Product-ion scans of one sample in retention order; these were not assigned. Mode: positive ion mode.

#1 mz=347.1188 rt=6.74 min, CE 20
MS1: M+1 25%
strong (>30%): 44.048 55.017 55.054 57.032 57.069 60.081 215.081 287.100 347.120
medium (5-30%): 182.076

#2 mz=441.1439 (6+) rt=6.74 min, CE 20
strong (>30%): 84.043 129.064 130.048 136.074 247.105 265.113
medium (5-30%): 45.032 85.027 91.053 288.065

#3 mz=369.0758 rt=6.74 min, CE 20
strong (>30%): 117.030 177.051 193.047
medium (5-30%): 43.018 55.053 134.034 145.027 178.056 194.050 194.078

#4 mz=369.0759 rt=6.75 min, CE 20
strong (>30%): 177.052 193.047
medium (5-30%): 43.018 45.033 81.033 109.026 117.031 145.026 192.066 194.079

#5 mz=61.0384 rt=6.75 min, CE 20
strong (>30%): 44.664 58.694

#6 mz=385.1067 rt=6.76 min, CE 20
strong (>30%): 43.016 45.032 107.084 119.084 131.047 133.100 149.057 175.146 209.080 211.141

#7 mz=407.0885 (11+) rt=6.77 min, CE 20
strong (>30%): 231.058 407.089
medium (5-30%): 43.016 81.069 85.038 85.046 175.061 177.161 195.172 232.064

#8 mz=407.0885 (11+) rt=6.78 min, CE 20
strong (>30%): 177.160 231.060 407.088
medium (5-30%): 55.017 58.066 65.037 177.124 195.137 212.982 232.065

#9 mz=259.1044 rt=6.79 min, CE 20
strong (>30%): 41.038 60.079 85.027
medium (5-30%): 40.026 51.022 53.038 55.053 69.069 86.032 138.089

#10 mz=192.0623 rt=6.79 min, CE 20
strong (>30%): 146.057
medium (5-30%): 41.038 52.017 53.038 65.039 67.054 117.054 118.062 128.060 146.071

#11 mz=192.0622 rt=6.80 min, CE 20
strong (>30%): 41.038 146.058
medium (5-30%): 53.006 53.037 57.627 65.039 77.039 84.079 120.053 190.044

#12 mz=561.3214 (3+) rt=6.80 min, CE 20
strong (>30%): 55.053 70.065 72.081 86.095 185.164 486.295 543.317 734.900 735.406 735.902

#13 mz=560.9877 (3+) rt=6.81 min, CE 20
strong (>30%): 55.053 72.080 185.160 213.156 677.389 734.901 735.407 735.906
medium (5-30%): 229.114 560.988

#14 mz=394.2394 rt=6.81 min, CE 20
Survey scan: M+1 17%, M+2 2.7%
strong (>30%): 44.049 81.068 157.096 175.086 200.070 217.092 219.071 220.107 235.153 295.172

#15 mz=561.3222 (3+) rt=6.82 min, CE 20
strong (>30%): 70.064 86.096 185.163 734.905 735.404
medium (5-30%): 72.080 227.110 543.318 556.311 735.907

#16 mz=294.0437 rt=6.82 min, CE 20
strong (>30%): 41.038 46.995 82.063 136.035 151.011 163.091 171.060 173.068 202.068 294.044

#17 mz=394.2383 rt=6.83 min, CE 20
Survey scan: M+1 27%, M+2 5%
strong (>30%): 43.055 69.069 136.087 199.025 210.072 218.078 219.072 220.095 221.077 235.151

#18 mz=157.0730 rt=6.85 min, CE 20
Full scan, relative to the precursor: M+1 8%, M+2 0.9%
strong (>30%): 103.051 130.064
medium (5-30%): 63.021 77.037 102.041 157.074
weak (<5%): 74.988 130.032

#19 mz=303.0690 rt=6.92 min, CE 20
strong (>30%): 43.018 44.049 45.033 55.054 57.033 60.080 69.069 85.027 130.047 172.038

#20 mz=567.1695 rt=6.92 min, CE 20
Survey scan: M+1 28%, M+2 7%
strong (>30%): 303.069 304.072
medium (5-30%): 110.069 191.044 214.004 265.113 302.205 305.070 466.235 567.170

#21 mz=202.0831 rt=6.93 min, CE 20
strong (>30%): 42.034 44.051 58.993 84.044 91.052 101.115 128.061 129.071 157.062 158.058

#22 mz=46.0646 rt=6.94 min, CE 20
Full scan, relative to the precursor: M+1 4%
strong (>30%): 40.399 40.743

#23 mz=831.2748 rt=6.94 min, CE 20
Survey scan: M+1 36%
strong (>30%): 259.072 567.168
medium (5-30%): 130.048 187.207 327.095 344.124 462.161 479.187 551.201 568.170

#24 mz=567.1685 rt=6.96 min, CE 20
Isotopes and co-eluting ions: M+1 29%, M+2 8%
strong (>30%): 265.115 303.071
medium (5-30%): 124.006 130.048 171.108 200.033 203.070 287.092 302.203 304.072

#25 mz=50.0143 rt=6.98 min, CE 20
strong (>30%): 50.015
weak (<5%): 43.989

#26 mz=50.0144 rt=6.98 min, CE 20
strong (>30%): 50.014
weak (<5%): 41.002 43.989 48.000

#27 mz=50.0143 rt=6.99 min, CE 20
strong (>30%): 50.014
weak (<5%): 41.001 43.988

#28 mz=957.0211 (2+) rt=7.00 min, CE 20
strong (>30%): 957.021
medium (5-30%): 130.049 265.115 414.172 515.156 540.114 677.389 677.924 906.922 948.016

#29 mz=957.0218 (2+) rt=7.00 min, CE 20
strong (>30%): 957.020
medium (5-30%): 217.089 241.126 259.071 265.112 694.199 714.281 880.337 955.396 958.523

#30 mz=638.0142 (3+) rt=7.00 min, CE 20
strong (>30%): 464.248 640.276
medium (5-30%): 60.043 72.080 183.144 529.511 641.282 685.364 734.897 791.441

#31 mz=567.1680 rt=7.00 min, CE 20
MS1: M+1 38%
strong (>30%): 303.069 303.143
medium (5-30%): 91.052 124.008 130.047 259.072 265.111 304.070 331.108 389.164

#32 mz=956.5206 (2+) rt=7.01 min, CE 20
strong (>30%): 130.044 677.386 956.517
medium (5-30%): 285.150 381.073 526.292 572.774 677.891 678.383 747.206

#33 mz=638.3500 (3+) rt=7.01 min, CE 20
strong (>30%): 420.257 464.249 640.277
medium (5-30%): 402.247 448.216 465.254 543.315 641.277 734.905 735.903

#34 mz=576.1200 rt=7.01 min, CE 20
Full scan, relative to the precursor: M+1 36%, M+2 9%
strong (>30%): 163.073 174.019 218.008 223.093 397.065
medium (5-30%): 105.031 180.063 287.097 398.068 415.075

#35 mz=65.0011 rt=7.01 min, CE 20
strong (>30%): 40.026 51.993 53.002
medium (5-30%): 40.358 42.109 43.968 44.875 48.749 49.747 55.182

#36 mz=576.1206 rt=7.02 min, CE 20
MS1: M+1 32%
strong (>30%): 105.032 174.020 218.009 223.094 397.064 415.074
medium (5-30%): 131.047 163.073 180.062 287.094

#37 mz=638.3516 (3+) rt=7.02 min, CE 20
strong (>30%): 464.248 640.276
medium (5-30%): 72.080 232.090 420.259 465.260 560.991 638.349 641.278 734.905

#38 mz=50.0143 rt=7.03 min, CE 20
strong (>30%): 50.014
weak (<5%): 41.002 43.988

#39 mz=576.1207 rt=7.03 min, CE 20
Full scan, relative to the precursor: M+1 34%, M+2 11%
strong (>30%): 105.031 174.020 218.009 223.093 397.065 415.074
medium (5-30%): 137.056 163.073 180.064 398.068

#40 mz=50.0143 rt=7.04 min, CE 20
strong (>30%): 50.014
weak (<5%): 41.002 43.989

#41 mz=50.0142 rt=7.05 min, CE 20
strong (>30%): 50.014
weak (<5%): 49.007

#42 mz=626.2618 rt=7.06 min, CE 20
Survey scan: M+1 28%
strong (>30%): 450.232 626.262
medium (5-30%): 278.046 287.097 326.206 406.242 413.085 449.158 451.236 452.241

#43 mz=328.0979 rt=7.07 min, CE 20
strong (>30%): 43.017 44.049 110.057 152.068 154.083
medium (5-30%): 45.033 57.032 60.081 71.012 153.071

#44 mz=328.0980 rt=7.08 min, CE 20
strong (>30%): 43.017 45.033 60.080 152.068
medium (5-30%): 44.049 56.049 57.033 73.028 110.057 154.083

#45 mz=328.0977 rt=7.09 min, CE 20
strong (>30%): 43.017 60.080 85.027 110.058 134.058 152.068 154.083
medium (5-30%): 44.049 45.032 169.094

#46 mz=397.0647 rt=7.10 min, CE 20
strong (>30%): 43.053 45.033 53.038 61.042 69.068 105.031 174.020 204.099 221.078 223.056

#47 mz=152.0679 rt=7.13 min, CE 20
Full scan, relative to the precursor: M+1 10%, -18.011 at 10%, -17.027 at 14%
strong (>30%): 51.024 52.030
medium (5-30%): 76.913 96.113

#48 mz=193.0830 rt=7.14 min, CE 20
strong (>30%): 42.033 43.017 51.023 55.017 79.053 110.069 115.048 115.074 120.044
medium (5-30%): 45.032

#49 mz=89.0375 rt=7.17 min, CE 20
strong (>30%): 62.015 63.022
medium (5-30%): 50.013 55.989 61.007 63.632
weak (<5%): 60.630 75.607 77.859 84.043

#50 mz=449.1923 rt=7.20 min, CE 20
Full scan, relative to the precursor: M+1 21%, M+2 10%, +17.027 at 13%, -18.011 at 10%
strong (>30%): 273.163 449.194
medium (5-30%): 76.020 110.092 149.093 150.055 229.068 274.167 275.131 406.060

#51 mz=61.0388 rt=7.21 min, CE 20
strong (>30%): 53.001
medium (5-30%): 40.813 44.251 49.447 53.460

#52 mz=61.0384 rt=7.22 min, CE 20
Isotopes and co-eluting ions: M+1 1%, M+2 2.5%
strong (>30%): 50.015 53.996

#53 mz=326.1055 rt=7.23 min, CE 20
strong (>30%): 56.964 85.026 118.017 134.056 152.030 152.069 177.051 203.024 326.105
medium (5-30%): 79.051

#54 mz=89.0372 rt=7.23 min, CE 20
strong (>30%): 50.014 53.002 63.022
medium (5-30%): 51.284 62.016 64.575 73.762 81.274

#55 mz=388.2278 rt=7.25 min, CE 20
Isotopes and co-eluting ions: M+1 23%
strong (>30%): 388.225
medium (5-30%): 43.053 109.100 147.087 149.095 167.106 168.072 197.116 211.164 301.112

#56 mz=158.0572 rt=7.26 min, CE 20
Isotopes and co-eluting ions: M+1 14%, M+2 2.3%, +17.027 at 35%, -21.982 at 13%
strong (>30%): 91.054 96.996 130.064 142.068
medium (5-30%): 88.016 90.010 119.058

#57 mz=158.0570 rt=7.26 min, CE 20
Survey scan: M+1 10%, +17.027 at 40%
strong (>30%): 43.017 43.053
medium (5-30%): 79.001 109.085

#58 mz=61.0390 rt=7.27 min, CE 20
strong (>30%): 41.194 48.848 50.407 50.624

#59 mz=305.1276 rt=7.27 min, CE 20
strong (>30%): 130.063
medium (5-30%): 55.053 60.080 84.043 85.027 103.052 131.066 147.074 158.057
weak (<5%): 175.085

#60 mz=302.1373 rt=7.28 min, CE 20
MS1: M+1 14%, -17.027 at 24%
strong (>30%): 130.063
medium (5-30%): 84.043 85.027 147.074 175.085
weak (<5%): 55.053 56.049 60.080 103.052 213.099

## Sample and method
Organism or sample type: Homo sapiens
Instrument: Bruker TIMS tof MS
Extract: untreated raw urine
Material: urine
Sample: chromatography: Reversed phase; Bruker Intensity Solo 1.8 C18-2 (2.1 × 100 mm 1.8 μm 90 Å); sample source: Urine; factor: Metabolite peak Area
Dataset: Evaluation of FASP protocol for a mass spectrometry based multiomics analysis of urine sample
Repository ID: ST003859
